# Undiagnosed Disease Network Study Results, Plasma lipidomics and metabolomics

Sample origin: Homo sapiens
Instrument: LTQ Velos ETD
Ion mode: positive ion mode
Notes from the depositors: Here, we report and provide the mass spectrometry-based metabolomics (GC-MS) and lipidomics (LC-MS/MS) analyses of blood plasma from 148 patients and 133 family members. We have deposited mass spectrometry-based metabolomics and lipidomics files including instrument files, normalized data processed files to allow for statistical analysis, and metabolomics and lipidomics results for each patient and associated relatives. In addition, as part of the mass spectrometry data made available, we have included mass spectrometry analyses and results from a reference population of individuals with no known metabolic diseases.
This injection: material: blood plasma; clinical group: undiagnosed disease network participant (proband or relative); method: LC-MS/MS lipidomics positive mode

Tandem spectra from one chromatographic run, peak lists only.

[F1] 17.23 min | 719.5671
mz[183.9570]=100
mz[184.8260]=1
mz[595.3637]=11
mz[701.4886]=15

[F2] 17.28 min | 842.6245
mz[184.0471]=1
mz[284.9852]=3
mz[423.1923]=2
mz[500.2166]=3
mz[502.3333]=10
mz[505.2126]=2
mz[508.4626]=1
mz[562.4697]=1
mz[600.1193]=4
mz[604.3857]=2
mz[680.4512]=5
mz[745.4504]=2
mz[771.3210]=2
mz[782.3790]=4
mz[783.6514]=9
mz[784.5043]=58
mz[804.4282]=100
mz[805.4161]=25
mz[806.4170]=2
mz[820.6201]=1
mz[824.5369]=3
mz[825.5242]=1

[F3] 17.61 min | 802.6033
mz[104.1070]=6
mz[126.9125]=5
mz[137.0876]=5
mz[146.9812]=35
mz[184.0728]=100
mz[214.7962]=5
mz[230.0040]=5
mz[255.2690]=6
mz[353.2222]=5
mz[431.1363]=6
mz[444.2200]=23
mz[445.2193]=16
mz[502.3288]=19
mz[583.4310]=6
mz[612.6288]=6
mz[618.5186]=12
mz[619.5280]=78
mz[682.4567]=6
mz[683.4598]=12
mz[720.4532]=16
mz[743.5253]=15
mz[793.5987]=5

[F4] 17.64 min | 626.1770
mz[147.0656]=3
mz[149.0446]=5
mz[163.0602]=7
mz[221.0840]=17
mz[237.0791]=22
mz[239.0948]=3
mz[266.9984]=5
mz[281.0508]=17
mz[285.0096]=6
mz[297.0462]=1
mz[299.0609]=7
mz[326.9654]=1
mz[341.0171]=3
mz[355.0692]=100
mz[359.0287]=1
mz[371.0641]=7
mz[400.9837]=9
mz[415.0356]=8
mz[418.9946]=2
mz[429.0885]=2
mz[489.0539]=4

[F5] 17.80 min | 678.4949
mz[535.4562]=11
mz[536.5043]=15
mz[537.4298]=100
mz[661.4941]=2

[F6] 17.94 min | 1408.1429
mz[367.1292]=2
mz[685.4409]=3
mz[686.5112]=3
mz[702.9227]=6
mz[703.5364]=81
mz[704.4563]=100
mz[705.4423]=20
mz[717.4830]=4
mz[718.4813]=4
mz[807.5532]=1
mz[886.5328]=50
mz[887.4878]=72
mz[888.4333]=19

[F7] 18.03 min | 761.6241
mz[165.9218]=5
mz[183.9968]=100
mz[185.0086]=7
mz[185.8396]=6
mz[428.3528]=6
mz[519.5471]=3
mz[561.3344]=7
mz[599.3955]=10
mz[609.9390]=5
mz[621.9658]=5
mz[622.8524]=5
mz[634.2428]=15
mz[664.5017]=3
mz[701.7430]=7
mz[702.8130]=26
mz[703.5434]=20
mz[713.0206]=5
mz[719.4296]=6
mz[731.5977]=8
mz[743.5114]=74
mz[744.4346]=13
mz[761.6284]=37

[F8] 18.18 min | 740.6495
mz[124.9995]=4
mz[184.0729]=100
mz[185.0765]=24
mz[186.0772]=10

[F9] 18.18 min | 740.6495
mz[184.0282]=100
mz[185.0121]=29
mz[186.0226]=9
mz[520.4307]=2
mz[555.6168]=2
mz[599.4437]=1
mz[710.8044]=13
mz[711.6053]=1
mz[721.7202]=2
mz[722.6087]=10

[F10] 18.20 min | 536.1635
mz[147.0655]=21
mz[149.0447]=36
mz[167.0553]=3
mz[207.0318]=2
mz[221.0842]=13
mz[223.0635]=9
mz[225.0426]=2
mz[239.0949]=3
mz[281.0509]=100
mz[297.0818]=2
mz[299.0612]=46
mz[326.9653]=14
mz[341.0175]=17
mz[344.9759]=11
mz[355.0692]=3
mz[359.0282]=8
mz[415.0362]=47
mz[503.1069]=3

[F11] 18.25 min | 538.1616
mz[281.0456]=13
mz[282.0417]=5
mz[283.0298]=14
mz[299.0431]=2
mz[299.9822]=1
mz[301.0427]=2
mz[504.3847]=5
mz[505.0590]=44
mz[520.1709]=7
mz[521.0712]=100
mz[521.9141]=1

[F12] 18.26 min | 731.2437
mz[105.9194]=1
mz[124.9988]=2
mz[178.1708]=1
mz[184.0729]=100
mz[185.0765]=16
mz[186.0760]=1
mz[237.0789]=31
mz[238.0794]=13
mz[311.0953]=1
mz[330.8486]=1
mz[448.1606]=1
mz[719.4614]=1

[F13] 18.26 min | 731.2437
mz[184.0057]=100
mz[184.9933]=18
mz[186.0757]=2
mz[237.0012]=11
mz[238.0053]=6
mz[311.0648]=1
mz[312.2018]=1
mz[680.4904]=2
mz[682.0123]=87
mz[712.4955]=9
mz[713.4792]=1

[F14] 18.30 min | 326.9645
mz[185.1830]=38
mz[250.8411]=59
mz[253.1808]=15
mz[270.1455]=24
mz[285.0234]=78
mz[308.0925]=42
mz[310.2702]=100

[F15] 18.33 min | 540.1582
mz[147.0653]=25
mz[149.0447]=50
mz[149.0620]=20
mz[151.0414]=33
mz[223.0800]=13
mz[281.0508]=28
mz[282.0511]=26
mz[283.0480]=100
mz[284.0482]=35
mz[285.0453]=42
mz[299.0606]=15
mz[301.0584]=44
mz[302.0586]=15
mz[303.0562]=20
mz[328.9621]=14
mz[330.9601]=14
mz[343.0149]=12
mz[345.0127]=13
mz[346.9732]=14
mz[417.0331]=15
mz[418.0343]=13
mz[419.0320]=44

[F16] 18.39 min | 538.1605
mz[280.9959]=12
mz[282.0373]=6
mz[283.0907]=15
mz[298.9596]=2
mz[300.1025]=1
mz[301.0456]=3
mz[504.1011]=3
mz[505.0082]=41
mz[520.9854]=100

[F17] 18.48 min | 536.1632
mz[147.0654]=22
mz[149.0446]=33
mz[167.0553]=3
mz[207.0321]=1
mz[221.0841]=12
mz[223.0635]=8
mz[225.0424]=2
mz[239.0949]=2
mz[281.0508]=100
mz[297.0822]=1
mz[299.0611]=45
mz[326.9651]=15
mz[341.0173]=15
mz[344.9758]=10
mz[355.0702]=2
mz[359.0278]=7
mz[399.0037]=1
mz[415.0361]=46
mz[503.1067]=3

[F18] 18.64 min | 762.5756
mz[124.9995]=4
mz[127.0040]=1
mz[184.0729]=100
mz[185.0765]=45
mz[186.0772]=47
mz[187.0808]=11
mz[188.0823]=2

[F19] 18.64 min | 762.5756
mz[184.0265]=100
mz[185.0170]=42
mz[185.9922]=51
mz[187.0109]=12
mz[188.0905]=2
mz[498.4472]=2

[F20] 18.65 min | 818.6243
mz[183.9605]=100
mz[186.0540]=2
mz[478.5765]=1
mz[532.3307]=1
mz[635.5746]=1
mz[759.6984]=6
mz[760.5869]=39
mz[780.5941]=11
mz[781.5173]=6
mz[801.4619]=2

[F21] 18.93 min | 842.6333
mz[184.1791]=3
mz[502.5668]=1
mz[504.3520]=1
mz[659.5021]=14
mz[660.4553]=2
mz[745.9593]=1
mz[783.4618]=86
mz[784.6176]=100

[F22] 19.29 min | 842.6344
mz[184.1009]=23
mz[458.6784]=1
mz[462.4694]=2
mz[544.1115]=1
mz[550.2812]=5
mz[657.5627]=4
mz[659.6096]=6
mz[704.4918]=1
mz[783.2661]=55
mz[784.4797]=100
mz[806.5053]=2

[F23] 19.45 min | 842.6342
mz[184.0918]=25
mz[452.4494]=3
mz[458.2047]=16
mz[462.3037]=8
mz[502.3622]=3
mz[504.3120]=4
mz[528.3134]=5
mz[657.5062]=17
mz[659.4636]=11
mz[701.3224]=8
mz[750.4441]=3
mz[782.5274]=13
mz[783.4684]=100
mz[784.6044]=70
mz[789.6889]=5
mz[790.4579]=7
mz[797.3055]=3
mz[806.7032]=3
mz[814.6904]=3
mz[818.6112]=3
mz[824.5082]=9
mz[825.6070]=4

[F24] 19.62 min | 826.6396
mz[184.0082]=75
mz[446.4802]=4
mz[462.3430]=17
mz[464.4628]=34
mz[496.4380]=9
mz[520.1743]=8
mz[546.4455]=6
mz[606.6513]=5
mz[613.6027]=8
mz[627.5631]=9
mz[629.7157]=4
mz[641.5768]=12
mz[643.4704]=7
mz[678.3975]=4
mz[766.5247]=25
mz[767.4808]=54
mz[768.5825]=100
mz[776.2755]=10
mz[796.4545]=12
mz[797.2361]=7
mz[808.6147]=5
mz[826.6299]=60

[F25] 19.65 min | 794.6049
mz[183.9928]=100
mz[184.8495]=2
mz[508.3851]=1
mz[611.4148]=16
mz[735.3488]=77
mz[736.1982]=1

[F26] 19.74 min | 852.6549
mz[464.2972]=11
mz[465.1551]=6
mz[490.3336]=27
mz[491.3375]=9
mz[509.1374]=3
mz[586.2538]=3
mz[617.8770]=3
mz[667.3838]=3
mz[669.4940]=3
mz[711.5468]=16
mz[735.5428]=6
mz[790.6286]=5
mz[792.5156]=11
mz[793.4967]=28
mz[794.5089]=100
mz[802.5444]=5
mz[805.4227]=6
mz[809.2945]=3
mz[818.3934]=5
mz[832.6262]=3
mz[833.5233]=3
mz[834.7552]=9

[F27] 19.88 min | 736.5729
mz[124.9995]=3
mz[184.0730]=100
mz[185.0765]=25
mz[186.0773]=11

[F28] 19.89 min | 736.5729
mz[184.0051]=100
mz[185.0254]=27
mz[186.0399]=11
mz[497.3325]=1

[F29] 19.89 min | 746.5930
mz[184.0122]=100
mz[185.0328]=30
mz[186.0369]=10
mz[386.3807]=3
mz[463.2894]=1
mz[481.3016]=2
mz[605.5032]=5
mz[623.4807]=4
mz[703.4734]=37

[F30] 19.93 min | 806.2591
mz[163.0604]=3
mz[184.0731]=12
mz[207.0683]=2
mz[223.0637]=2
mz[237.0791]=100
mz[238.0797]=28
mz[239.0756]=27
mz[311.0974]=5
mz[312.0987]=3
mz[313.0953]=2
mz[355.0698]=1
mz[623.5029]=1

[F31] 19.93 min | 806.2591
mz[184.0998]=2
mz[207.0383]=2
mz[237.0521]=20
mz[238.0504]=6
mz[239.1443]=6
mz[311.1216]=2
mz[313.0744]=1
mz[535.1583]=2
mz[746.4789]=1
mz[747.4465]=3
mz[755.6469]=4
mz[756.5443]=16
mz[757.1537]=100

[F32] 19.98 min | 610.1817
mz[147.0655]=7
mz[149.0447]=12
mz[207.0323]=1
mz[221.0841]=34
mz[225.0426]=2
mz[239.0949]=7
mz[266.9987]=15
mz[281.0509]=23
mz[285.0094]=16
mz[299.0612]=10
mz[326.9653]=3
mz[341.0170]=1
mz[344.9760]=3
mz[355.0693]=100
mz[400.9841]=17
mz[415.0362]=11
mz[418.9946]=3
mz[489.0553]=3

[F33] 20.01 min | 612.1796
mz[147.0653]=10
mz[149.0447]=19
mz[221.0840]=42
mz[222.0844]=11
mz[223.0804]=16
mz[239.0946]=9
mz[266.9987]=14
mz[268.9956]=10
mz[281.0508]=21
mz[282.0511]=9
mz[283.0479]=17
mz[285.0092]=13
mz[287.0067]=11
mz[299.0610]=10
mz[301.0585]=7
mz[355.0693]=66
mz[356.0699]=43
mz[357.0672]=100
mz[400.9831]=7
mz[401.9843]=8
mz[402.9815]=19
mz[417.0338]=13

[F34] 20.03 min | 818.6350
mz[183.9981]=19
mz[635.7198]=1
mz[758.8218]=4
mz[759.5350]=20
mz[760.5362]=100
mz[761.3109]=2
mz[778.6275]=1
mz[801.6439]=2

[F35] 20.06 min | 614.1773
mz[147.0654]=14
mz[149.0445]=25
mz[151.0411]=14
mz[221.0839]=35
mz[222.0844]=19
mz[223.0805]=34
mz[266.9986]=13
mz[268.9952]=26
mz[281.0509]=12
mz[283.0480]=34
mz[285.0091]=12
mz[286.0096]=13
mz[287.0063]=25
mz[301.0588]=13
mz[355.0688]=19
mz[356.0701]=28
mz[357.0670]=100
mz[358.0674]=49
mz[359.0649]=56
mz[402.9816]=16
mz[403.9824]=13
mz[404.9798]=21

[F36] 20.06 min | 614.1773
mz[221.0233]=4
mz[222.1416]=3
mz[222.9993]=6
mz[224.1803]=2
mz[268.9694]=2
mz[281.0909]=2
mz[282.1481]=2
mz[283.0534]=6
mz[284.0231]=2
mz[285.0203]=3
mz[355.0253]=19
mz[356.0599]=27
mz[357.0347]=100
mz[358.0222]=50
mz[359.0142]=72
mz[372.1303]=2
mz[373.1674]=5
mz[374.0743]=3
mz[375.1406]=4
mz[419.0852]=1
mz[581.0547]=9
mz[597.0607]=7

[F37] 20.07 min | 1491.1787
mz[713.5107]=3
mz[731.4871]=56
mz[745.4943]=3
mz[760.5034]=81
mz[774.4805]=9
mz[863.5917]=1
mz[884.5260]=1
mz[914.5756]=2
mz[943.4865]=100

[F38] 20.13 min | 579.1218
mz[133.0196]=7
mz[221.1024]=77
mz[222.1414]=12
mz[223.1559]=61
mz[240.2380]=16
mz[265.2603]=14
mz[266.2106]=15
mz[267.1311]=6
mz[280.9959]=19
mz[282.0094]=9
mz[283.1762]=36
mz[314.3397]=6
mz[322.3833]=14
mz[341.0993]=9
mz[355.1263]=52
mz[357.2021]=100
mz[375.0481]=16
mz[415.1099]=23
mz[416.0186]=19
mz[417.0895]=56
mz[490.0582]=6
mz[491.0782]=19

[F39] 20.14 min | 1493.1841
mz[713.5245]=1
mz[714.5720]=3
mz[731.5402]=37
mz[732.4972]=60
mz[733.5165]=30
mz[746.6205]=4
mz[747.5969]=2
mz[760.4960]=53
mz[761.4907]=81
mz[762.4935]=47
mz[774.5292]=5
mz[775.6777]=11
mz[776.6483]=5
mz[885.4586]=3
mz[914.7327]=2
mz[915.7283]=1
mz[942.6198]=2
mz[943.6193]=47
mz[944.5853]=100
mz[945.5581]=73
mz[1433.1276]=1
mz[1433.9518]=3

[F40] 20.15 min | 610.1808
mz[147.0655]=7
mz[149.0446]=11
mz[207.0324]=1
mz[221.0841]=33
mz[225.0423]=2
mz[239.0949]=7
mz[266.9987]=15
mz[281.0508]=22
mz[285.0093]=15
mz[299.0612]=10
mz[326.9652]=3
mz[339.0393]=1
mz[341.0180]=1
mz[344.9760]=3
mz[355.0693]=100
mz[400.9840]=16
mz[415.0363]=10
mz[418.9947]=3
mz[489.0558]=2

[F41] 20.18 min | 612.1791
mz[147.0655]=9
mz[149.0445]=15
mz[221.0840]=35
mz[222.0850]=11
mz[223.0804]=17
mz[239.0946]=7
mz[266.9985]=15
mz[267.9984]=7
mz[268.9948]=9
mz[281.0510]=17
mz[282.0509]=8
mz[283.0482]=15
mz[285.0093]=14
mz[286.0095]=7
mz[287.0069]=11
mz[299.0611]=10
mz[301.0591]=8
mz[355.0692]=61
mz[356.0702]=37
mz[357.0670]=100
mz[402.9816]=19
mz[417.0333]=12

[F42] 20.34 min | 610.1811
mz[147.0654]=10
mz[149.0446]=20
mz[167.0553]=1
mz[207.0315]=2
mz[221.0839]=44
mz[225.0423]=3
mz[239.0945]=9
mz[266.9985]=27
mz[281.0506]=31
mz[285.0092]=29
mz[299.0611]=14
mz[326.9649]=6
mz[339.0375]=2
mz[341.0172]=2
mz[344.9756]=5
mz[355.0691]=100
mz[400.9838]=23
mz[415.0360]=10
mz[418.9942]=5
mz[489.0545]=1

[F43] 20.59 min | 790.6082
mz[124.9994]=4
mz[184.0730]=100
mz[185.0765]=40
mz[186.0773]=39
mz[187.0808]=9

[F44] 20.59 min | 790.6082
mz[184.0235]=100
mz[185.0042]=41
mz[186.0156]=34
mz[187.0142]=6
mz[188.0333]=1
mz[504.3350]=1
mz[505.4933]=1

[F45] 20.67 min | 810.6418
mz[184.0042]=44
mz[185.0802]=3
mz[625.4710]=3
mz[626.4725]=17
mz[627.4739]=7
mz[749.5405]=11
mz[750.4722]=100
mz[751.4438]=40
mz[791.5685]=1
mz[792.5632]=3

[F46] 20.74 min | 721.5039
mz[184.0561]=100
mz[280.1412]=4
mz[281.2704]=3
mz[317.2407]=5
mz[373.3023]=16
mz[579.6729]=4
mz[580.7795]=20
mz[597.4680]=36
mz[622.4407]=6
mz[663.4877]=7
mz[703.7867]=15
mz[704.7153]=5
mz[721.5102]=82

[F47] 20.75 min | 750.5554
mz[119.0816]=2
mz[146.9816]=38
mz[184.0729]=40
mz[185.0769]=9
mz[220.1903]=2
mz[268.1264]=3
mz[364.2594]=3
mz[387.2893]=15
mz[408.4149]=2
mz[417.9549]=3
mz[418.0773]=2
mz[495.2671]=42
mz[551.3276]=100
mz[579.0618]=3
mz[598.9305]=3
mz[603.5320]=3
mz[604.5391]=9
mz[607.3901]=63
mz[625.5267]=5
mz[626.5189]=14
mz[663.4561]=17

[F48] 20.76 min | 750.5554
mz[184.0410]=5
mz[364.3606]=7
mz[387.2615]=3
mz[390.2894]=2
mz[392.3552]=2
mz[607.4791]=12
mz[625.5200]=23
mz[626.5241]=21
mz[663.4297]=100
mz[732.5362]=2

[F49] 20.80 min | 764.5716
mz[184.1495]=6
mz[185.9117]=3
mz[343.2140]=11
mz[344.1600]=3
mz[361.2797]=23
mz[378.1870]=96
mz[387.2297]=46
mz[404.2737]=100
mz[459.2174]=9
mz[460.3103]=3
mz[479.2426]=13
mz[480.2488]=12
mz[496.9860]=7
mz[498.2255]=2
mz[599.5385]=3
mz[623.5040]=15
mz[663.4536]=7
mz[705.5239]=12
mz[720.3862]=2
mz[721.4911]=6
mz[745.6863]=5
mz[746.5074]=27

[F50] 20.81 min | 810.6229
mz[183.9997]=100
mz[185.0789]=5
mz[625.5893]=2
mz[626.4719]=13
mz[627.4596]=5
mz[630.6601]=10
mz[632.4998]=1
mz[648.6228]=6
mz[749.4810]=7
mz[750.4570]=70
mz[751.4565]=30
mz[791.5219]=5
mz[792.6494]=8

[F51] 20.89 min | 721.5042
mz[124.9986]=2
mz[144.1082]=1
mz[184.0729]=100
mz[185.0765]=26
mz[186.0773]=18
mz[227.1285]=2
mz[283.9621]=2
mz[346.2232]=1
mz[359.7115]=1
mz[371.8948]=2
mz[495.2398]=3
mz[535.9622]=2
mz[538.2725]=1

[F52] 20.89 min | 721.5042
mz[184.0825]=100
mz[185.0745]=38
mz[186.0529]=13
mz[280.3121]=9
mz[481.3444]=2
mz[482.4190]=1
mz[575.6548]=3
mz[597.4827]=13
mz[663.3753]=2
mz[704.7090]=3

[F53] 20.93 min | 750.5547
mz[124.9996]=2
mz[146.9817]=7
mz[149.1309]=1
mz[184.0729]=100
mz[185.0767]=19
mz[186.0774]=6
mz[361.2711]=2
mz[390.2796]=1
mz[416.8787]=1
mz[495.2612]=9
mz[521.3397]=1
mz[551.3272]=17
mz[587.5414]=2
mz[602.4697]=1
mz[603.5412]=4
mz[604.5311]=2
mz[607.3876]=13
mz[625.5162]=1
mz[626.5167]=4
mz[663.4587]=2
mz[707.4951]=2
mz[724.4829]=1

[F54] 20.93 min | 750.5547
mz[183.9748]=37
mz[184.9480]=9
mz[186.0520]=3
mz[361.1973]=6
mz[364.1562]=6
mz[387.2668]=4
mz[390.1599]=29
mz[462.3288]=2
mz[496.3281]=2
mz[603.5790]=6
mz[604.4722]=4
mz[607.3781]=8
mz[608.5388]=2
mz[609.5577]=11
mz[625.4370]=10
mz[626.4521]=36
mz[627.5153]=3
mz[663.3275]=100
mz[691.6769]=2
mz[706.3787]=3
mz[707.4891]=13
mz[732.4985]=3

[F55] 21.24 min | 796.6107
mz[183.9923]=100
mz[184.9707]=19
mz[185.9803]=4
mz[509.4122]=2
mz[526.2585]=3
mz[527.2723]=7
mz[528.3875]=3
mz[613.5624]=2
mz[735.5417]=1
mz[736.5131]=8
mz[737.4646]=12

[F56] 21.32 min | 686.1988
mz[147.0654]=23
mz[149.0446]=36
mz[207.0320]=18
mz[221.0841]=66
mz[222.0847]=17
mz[223.0795]=23
mz[225.0427]=28
mz[281.0509]=22
mz[285.0095]=16
mz[341.0173]=100
mz[342.0180]=56
mz[343.0151]=92
mz[355.0694]=56
mz[356.0701]=33
mz[357.0672]=62
mz[359.0281]=45
mz[360.0287]=24
mz[361.0258]=47
mz[402.9819]=19
mz[429.0882]=22
mz[430.0885]=19
mz[431.0861]=46

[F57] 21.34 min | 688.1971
mz[149.0445]=28
mz[221.0840]=38
mz[222.0847]=16
mz[223.0798]=30
mz[225.0428]=17
mz[341.0169]=32
mz[342.0177]=40
mz[343.0149]=100
mz[344.0148]=40
mz[345.0130]=39
mz[355.0690]=20
mz[356.0696]=21
mz[357.0669]=57
mz[358.0678]=24
mz[359.0617]=25
mz[360.0281]=16
mz[361.0254]=42
mz[362.0254]=21
mz[363.0234]=17
mz[431.0861]=31
mz[432.0868]=17
mz[433.0843]=27

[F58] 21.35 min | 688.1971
mz[221.0227]=2
mz[281.0317]=2
mz[283.0396]=2
mz[340.9125]=4
mz[341.9437]=7
mz[342.9341]=18
mz[344.0143]=8
mz[344.9425]=9
mz[354.9891]=7
mz[355.9898]=8
mz[356.9744]=23
mz[357.9909]=9
mz[359.0332]=9
mz[360.9940]=3
mz[428.9764]=14
mz[430.0118]=27
mz[430.9992]=100
mz[432.0008]=69
mz[432.9837]=81
mz[449.1235]=2
mz[655.0255]=2
mz[671.0043]=2

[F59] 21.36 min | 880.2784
mz[163.0602]=4
mz[207.0319]=2
mz[207.0686]=3
mz[223.0635]=3
mz[225.0447]=1
mz[237.0789]=100
mz[238.0793]=25
mz[239.0753]=23
mz[281.0503]=1
mz[311.0974]=5
mz[312.0994]=2
mz[313.0947]=2
mz[355.0685]=1

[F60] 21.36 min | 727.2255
mz[227.2068]=10
mz[228.0907]=37
mz[338.2177]=20
mz[342.2629]=26
mz[383.3858]=21
mz[390.0020]=34
mz[414.2715]=51
mz[415.2435]=17
mz[433.4541]=37
mz[443.2635]=18
mz[481.1777]=34
mz[483.1883]=100
mz[548.6074]=46
mz[586.3509]=79
mz[667.5549]=29
mz[668.5404]=37
mz[682.8698]=35
mz[683.4838]=27
mz[685.6153]=49
mz[695.4831]=39
mz[710.6434]=8

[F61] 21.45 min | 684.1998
mz[147.0654]=12
mz[149.0447]=21
mz[207.0321]=11
mz[221.0841]=42
mz[223.0635]=6
mz[225.0426]=19
mz[239.0948]=8
mz[266.9987]=10
mz[281.0508]=17
mz[285.0093]=11
mz[295.1028]=3
mz[299.0611]=8
mz[324.9857]=3
mz[341.0174]=100
mz[355.0693]=60
mz[359.0280]=46
mz[400.9841]=15
mz[415.0362]=3
mz[418.9947]=3
mz[429.0882]=35
mz[475.0031]=7
mz[489.0537]=2

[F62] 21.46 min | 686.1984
mz[147.0652]=21
mz[149.0445]=34
mz[207.0320]=16
mz[221.0840]=65
mz[222.0847]=15
mz[223.0790]=17
mz[225.0428]=27
mz[281.0504]=20
mz[285.0097]=15
mz[341.0170]=90
mz[342.0175]=50
mz[343.0151]=100
mz[355.0693]=47
mz[356.0703]=28
mz[357.0670]=58
mz[359.0279]=42
mz[360.0285]=25
mz[361.0255]=42
mz[402.9828]=20
mz[429.0885]=20
mz[430.0890]=15
mz[431.0862]=42

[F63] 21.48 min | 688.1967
mz[149.0448]=29
mz[221.0842]=38
mz[222.0845]=18
mz[223.0803]=31
mz[283.0482]=17
mz[341.0164]=31
mz[342.0176]=34
mz[343.0150]=100
mz[344.0150]=42
mz[345.0120]=36
mz[355.0691]=18
mz[356.0696]=20
mz[357.0670]=56
mz[358.0677]=23
mz[359.0597]=22
mz[360.0284]=20
mz[361.0258]=48
mz[362.0258]=18
mz[363.0233]=16
mz[431.0859]=32
mz[432.0855]=17
mz[433.0842]=26
